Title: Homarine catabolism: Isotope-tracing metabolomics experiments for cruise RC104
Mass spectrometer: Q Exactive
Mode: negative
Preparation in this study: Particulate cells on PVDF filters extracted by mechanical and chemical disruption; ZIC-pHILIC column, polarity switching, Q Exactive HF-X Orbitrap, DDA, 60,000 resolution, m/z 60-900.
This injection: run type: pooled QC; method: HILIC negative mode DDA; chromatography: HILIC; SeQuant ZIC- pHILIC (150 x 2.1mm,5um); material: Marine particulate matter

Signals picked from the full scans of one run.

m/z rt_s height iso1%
252.739 588 3.2e4 -
80.920 588 2.6e4 -
140.871 588 2.5e4 -
210.938 588 2.1e4 -
93.016 588 2.0e4 -
166.927 588 1.8e4 -
78.922 588 1.5e4 -
187.860 588 1.4e4 -
167.836 589 9.9e4 -
201.858 589 6.4e4 -
173.046 589 2.4e4 -
172.062 589 2.2e4 -
80.911 589 2.2e4 -
146.035 589 2.2e4 -
187.062 589 2.2e4 -
133.040 589 2.1e4 -
160.051 589 2.0e4 -
228.070 589 1.7e4 -
113.034 589 1.5e4 -
107.037 589 1.3e4 -
132.899 589 1.3e4 -
217.778 589 1.3e4 -
96.976 590 4.8e4 -
214.783 590 2.9e4 -
216.780 590 2.6e4 -
203.855 590 2.5e4 -
212.785 590 1.6e4 -
78.913 590 1.5e4 -
210.787 590 1.5e4 -
112.984 590 1.4e4 -
228.904 592 2.8e4 -
254.737 592 2.4e4 -
162.840 592 2.4e4 -
216.897 592 2.3e4 -
256.732 592 1.3e4 -
199.860 593 5.8e4 -
154.874 593 2.9e4 -
202.073 593 2.1e4 -
141.066 593 1.7e4 -
212.876 593 1.3e4 -
214.080 594 9.7e4 -
203.902 594 1.6e4 -
250.741 594 1.6e4 -
222.784 594 1.5e4 -
136.891 595 8.0e4 -
162.841 595 6.3e4 -
138.874 595 4.7e4 -
168.835 595 3.2e4 -
206.791 595 2.9e4 -
253.093 595 2.8e4 -
226.907 595 2.3e4 -
136.876 597 5.4e4 -
216.791 597 3.8e4 -
96.953 597 2.4e4 -
211.912 597 1.8e4 -
158.870 597 1.4e4 -
175.839 598 3.4e4 -
171.830 598 2.7e4 -
216.098 598 2.5e4 -
173.828 598 2.4e4 -
218.788 599 6.0e4 -
220.786 599 5.2e4 -
215.032 599 3.7e4 -
208.789 599 3.5e4 -
185.927 599 2.6e4 -
180.066 599 2.4e4 -
174.827 599 1.7e4 -
163.839 599 1.6e4 -
94.963 599 1.2e4 -
178.833 600 5.1e4 -
66.008 600 3.7e4 -
155.865 600 3.0e4 -
186.924 600 2.3e4 -
170.881 600 1.8e4 -
61.004 600 1.7e4 -
123.705 600 1.4e4 -
145.051 602 9.5e4 -
98.973 602 4.8e4 -
173.842 602 3.6e4 -
136.861 602 3.3e4 -
96.921 602 2.8e4 -
123.018 602 1.3e4 -
171.831 603 4.5e4 -
153.868 603 4.0e4 -
268.762 603 2.5e4 -
61.002 603 2.1e4 -
168.884 603 1.6e4 -
149.046 603 1.5e4 -
61.017 604 3.1e4 -
116.892 604 2.6e4 -
168.831 604 1.9e4 -
166.834 605 3.8e4 -
114.894 605 2.1e4 -
272.757 605 1.6e4 -
171.019 606 1.5e4 -
270.759 607 2.5e4 -
118.951 607 1.9e4 -
145.051 609 5.0e4 -
166.832 609 2.5e4 -
174.828 609 1.3e4 -
284.768 609 1.3e4 -
214.080 610 8.5e4 -
61.017 610 5.2e4 -
228.806 610 4.9e4 -
74.961 610 3.6e4 -
96.953 610 3.1e4 -
135.894 610 2.6e4 -
217.029 610 1.7e4 -
196.064 610 1.7e4 -
186.890 610 1.5e4 -
101.034 610 1.5e4 -
210.931 610 1.5e4 -
172.831 610 1.4e4 -
156.990 610 1.4e4 -
212.861 611 4.9e4 -
248.924 611 3.9e4 -
138.859 611 2.2e4 -
223.815 611 2.0e4 -
164.936 611 2.0e4 -
308.860 611 1.8e4 -
132.065 611 1.4e4 -
214.937 612 6.9e4 -
312.908 612 3.6e4 -
110.933 612 3.3e4 -
250.921 612 2.8e4 -
98.973 613 5.2e4 -
212.054 613 4.1e4 -
211.279 613 2.6e4 -
61.026 613 1.9e4 -
250.835 613 1.7e4 -
185.949 613 1.4e4 -
282.770 613 1.3e4 -
212.947 614 6.9e4 -
187.097 614 3.4e4 -
252.941 614 2.4e4 -
216.934 614 2.3e4 -
230.803 614 1.7e4 -
186.850 614 1.6e4 -
208.934 615 4.9e4 -
154.993 615 3.5e4 -
214.945 615 3.5e4 -
159.066 615 2.3e4 -
123.019 615 1.9e4 -
212.939 616 8.2e4 21
61.017 616 7.9e4 -
116.002 616 2.9e4 -
118.000 616 2.5e4 -
61.003 616 1.6e4 -
172.831 616 1.5e4 -
61.036 618 4.5e4 -
96.976 618 4.0e4 -
244.082 619 3.1e4 -
71.013 619 1.7e4 -
195.935 619 1.4e4 -
190.844 619 1.3e4 -
96.921 620 6.5e4 -
110.933 620 3.6e4 -
156.997 620 3.6e4 -
228.070 620 1.7e4 -
65.013 622 7.7e4 -
198.954 622 4.5e4 -
111.055 622 3.2e4 -
330.919 622 2.7e4 -
136.050 623 9.6e4 -
131.035 623 9.1e4 -
122.035 623 8.9e4 -
107.024 623 8.2e4 -
148.051 623 8.0e4 -
133.051 623 7.7e4 -
157.051 623 7.7e4 -
68.013 623 7.6e4 -
163.062 623 7.1e4 -
110.035 623 6.8e4 -
159.067 623 6.7e4 -
98.023 623 6.4e4 -
124.050 623 6.4e4 -
171.067 623 5.4e4 -
175.062 623 4.9e4 -
65.997 623 4.5e4 -
125.034 623 4.4e4 -
186.078 623 4.4e4 -
66.008 623 4.4e4 -
111.019 623 4.3e4 -
147.067 623 4.1e4 -
150.066 623 4.1e4 -
69.008 623 4.0e4 -
93.008 623 3.9e4 -
162.066 623 3.7e4 -
121.039 623 3.7e4 -
90.008 623 3.7e4 -
97.039 623 3.2e4 -
138.066 623 3.1e4 -
108.019 623 3.0e4 -
172.062 623 2.6e4 -
80.024 623 2.4e4 -
146.035 623 2.4e4 -
227.809 623 2.2e4 -
173.082 623 2.2e4 -
152.045 623 2.0e4 -
163.027 623 2.0e4 -
138.019 623 1.7e4 -
161.046 623 1.6e4 -
119.024 623 1.5e4 -
165.077 623 1.5e4 -
133.040 623 1.4e4 -
171.831 624 4.4e4 -
108.901 624 4.2e4 -
183.951 624 2.4e4 -
211.279 624 2.1e4 -
270.111 624 2.1e4 -
180.859 624 2.0e4 -
210.931 624 1.4e4 -
130.502 624 1.4e4 -
61.017 625 7.3e4 -
172.027 625 3.1e4 -
205.849 625 2.3e4 -
161.082 625 1.9e4 -
96.985 625 1.3e4 -
116.003 626 5.7e4 -
328.168 626 1.6e4 -
248.973 626 1.4e4 -
123.706 626 1.3e4 -
159.077 628 2.0e4 -
87.007 630 4.0e4 -
96.962 631 4.6e4 -
130.879 631 3.1e4 -
128.882 631 2.9e4 -
130.050 631 2.2e4 -
171.003 631 1.6e4 -
171.019 631 1.2e4 -
140.975 633 9.9e4 -
133.051 633 8.5e4 -
134.035 633 8.0e4 -
157.051 633 5.1e4 -
118.000 633 4.6e4 -
144.056 633 2.7e4 -
96.008 633 2.6e4 -
198.078 633 2.2e4 -
146.071 633 2.1e4 -
138.018 633 1.8e4 -
246.109 633 1.5e4 -
110.916 633 1.3e4 -
61.115 634 7.6e4 -
110.933 634 2.9e4 -
196.064 634 1.8e4 -
96.986 634 1.6e4 -
123.948 635 4.9e4 -
116.916 635 3.8e4 -
108.919 635 3.4e4 -
106.921 635 2.9e4 -
131.034 635 2.9e4 -
127.942 635 2.0e4 -
462.989 635 1.4e4 -
132.953 635 1.3e4 -
112.984 636 6.4e4 -
96.921 636 6.1e4 -
246.057 636 5.7e4 -
177.040 636 4.0e4 -
144.969 636 3.3e4 -
197.972 636 2.4e4 -
293.176 636 1.7e4 -
148.863 638 8.8e4 -
61.017 638 6.4e4 -
212.094 638 4.2e4 -
193.978 638 3.6e4 -
160.905 638 3.3e4 -
119.034 638 1.6e4 -
173.828 638 1.5e4 -
217.048 638 7.7e4 -
116.003 638 7.6e4 -
96.975 638 5.5e4 -
195.975 638 3.8e4 -
61.990 638 3.7e4 -
105.018 638 2.8e4 -
96.986 638 2.0e4 -
130.916 638 1.6e4 -
228.952 638 1.3e4 -
125.945 639 5.0e4 -
69.008 639 2.0e4 -
128.918 639 1.5e4 -
130.040 640 7.3e4 -
250.048 640 5.7e4 -
121.051 640 5.4e4 -
157.051 640 3.8e4 -
219.045 640 3.8e4 -
90.008 640 3.1e4 -
130.956 640 3.0e4 -
340.963 640 2.3e4 -
256.236 640 2.1e4 -
91.965 640 2.0e4 -
107.037 640 1.7e4 -
96.722 640 1.6e4 -
189.077 640 1.6e4 -
61.010 642 1.3e4 -
112.998 643 2.4e4 -
159.066 643 2.3e4 -
139.941 643 1.6e4 -
130.860 643 1.5e4 -
232.869 643 1.5e4 -
96.953 645 4.2e4 -
181.071 645 2.5e4 -
168.884 645 2.3e4 -
97.019 645 1.2e4 -
61.115 645 9.3e4 -
61.017 645 7.3e4 -
102.018 645 2.3e4 -
165.077 645 1.5e4 -
110.898 647 3.0e4 -
249.055 647 2.2e4 -
160.061 647 2.2e4 -
184.007 650 4.8e4 -
61.036 650 3.3e4 -
191.877 650 1.7e4 -
61.006 650 1.5e4 -
100.003 650 1.5e4 -
230.949 650 1.3e4 -
101.023 651 1.7e4 -
96.985 652 2.2e4 -
105.988 652 1.7e4 -
166.081 652 1.6e4 -
214.903 652 1.5e4 -
605.536 652 1.3e4 -
63.991 653 5.6e4 -
96.953 653 4.8e4 -
174.828 653 2.0e4 -
242.786 653 2.0e4 -
123.688 653 1.4e4 -
95.984 653 1.2e4 -
122.035 654 5.7e4 -
161.902 654 3.7e4 -
177.077 654 2.6e4 -
61.978 654 1.8e4 -
222.823 654 1.6e4 -
190.844 654 1.6e4 -
195.935 654 1.5e4 -
123.710 654 1.3e4 -
312.908 656 2.0e4 -
238.792 656 1.6e4 -
61.001 657 9.8e4 -
61.017 657 4.8e4 -
136.880 657 4.5e4 -
398.909 657 3.2e4 -
144.056 657 3.0e4 -
396.912 657 2.8e4 -
164.837 657 2.8e4 -
146.071 657 2.8e4 -
116.024 657 2.5e4 -
165.077 657 1.9e4 -
172.831 657 1.8e4 -
172.062 657 1.6e4 -
247.941 657 1.4e4 -
190.073 657 1.4e4 -
169.916 658 4.8e4 -
100.970 658 3.9e4 -
137.944 658 3.4e4 -
171.914 658 3.0e4 -
209.843 658 2.1e4 -
116.003 659 4.6e4 -
105.045 659 3.8e4 -
159.066 659 3.6e4 -
157.061 659 3.1e4 -
157.010 659 2.8e4 -
96.722 659 2.4e4 -
130.502 659 1.9e4 -
302.989 659 1.8e4 -
273.120 659 1.6e4 -
173.046 659 1.6e4 -
135.883 660 4.5e4 -
171.831 660 3.1e4 -
230.803 660 2.6e4 -
188.847 660 2.5e4 -
191.877 660 2.3e4 -
61.014 660 1.7e4 -
264.804 660 1.4e4 -
138.859 660 1.4e4 -
228.070 660 1.3e4 -
167.078 662 5.5e4 -
210.840 662 3.2e4 -
175.062 662 2.9e4 -
400.906 662 2.4e4 -
282.771 662 2.2e4 -
121.040 662 2.1e4 -
284.768 662 2.0e4 -
69.008 662 2.0e4 -
162.066 662 1.8e4 -
218.853 662 1.7e4 -
161.046 662 1.6e4 -
232.869 662 1.6e4 -
256.236 662 1.5e4 -
240.789 663 2.9e4 -
97.216 663 2.8e4 -
338.966 663 2.7e4 -
229.807 663 2.7e4 -
62.984 663 2.7e4 -
137.034 663 2.1e4 -
131.276 663 1.8e4 -
128.514 663 1.7e4 -
166.074 663 1.6e4 -
216.856 664 5.1e4 -
115.920 664 3.4e4 -
